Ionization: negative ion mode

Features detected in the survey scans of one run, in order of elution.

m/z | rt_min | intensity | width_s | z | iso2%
132.915 | 7.70 | 3.0e0 | 4 | - | -
102.945 | 7.71 | 2.3e1 | 4 | - | -
217.862 | 7.71 | 9.1e0 | 6 | - | -
127.871 | 7.72 | 1.8e1 | 5 | - | -
587.346 | 7.72 | 7.1e0 | 5 | - | -
425.089 | 7.72 | 5.1e0 | 5 | - | -
102.948 | 7.73 | 3.2e1 | 40 | - | -
159.865 | 7.73 | 7.1e0 | 3 | - | -
174.875 | 7.74 | 1.4e1 | 5 | - | -
147.890 | 7.74 | 4.1e0 | 3 | - | -
483.762 | 7.74 | 2.0e0 | 4 | - | -
103.919 | 7.75 | 2.0e1 | 7 | - | -
127.934 | 7.75 | 4.1e0 | 8 | - | -
125.871 | 7.75 | 2.5e1 | 9 | - | -
170.835 | 7.75 | 8.1e0 | 4 | - | -
142.927 | 7.75 | 2.0e0 | 4 | - | -
162.981 | 7.77 | 1.7e1 | 3 | - | -
127.867 | 7.77 | 1.6e1 | 6 | - | -
207.827 | 7.77 | 7.1e0 | 4 | - | -
576.677 | 7.77 | 2.0e0 | 6 | - | -
100.933 | 7.78 | 2.9e1 | 6 | - | -
134.898 | 7.78 | 1.7e1 | 4 | - | -
163.857 | 7.78 | 1.0e1 | 4 | - | -
218.856 | 7.78 | 6.1e0 | 4 | - | -
146.941 | 7.79 | 1.3e1 | 5 | - | -
604.345 | 7.79 | 3.0e0 | 4 | - | -
557.298 | 7.80 | 4.1e0 | 5 | - | -
135.893 | 7.80 | 6.1e0 | 6 | - | -
150.909 | 7.80 | 5.1e0 | 2 | - | -
117.929 | 7.81 | 1.9e1 | 6 | - | -
182.859 | 7.81 | 6.1e0 | 5 | - | -
151.914 | 7.82 | 7.1e0 | 2 | - | -
118.900 | 7.82 | 4.1e0 | 8 | - | -
134.890 | 7.83 | 1.2e1 | 4 | - | -
101.941 | 7.83 | 7.1e0 | 6 | - | -
215.860 | 7.83 | 7.1e0 | 5 | - | -
170.831 | 7.84 | 1.3e1 | 4 | - | -
157.862 | 7.84 | 9.1e0 | 6 | - | -
469.775 | 7.85 | 4.1e0 | 6 | - | -
178.977 | 7.86 | 1.3e1 | 13 | - | -
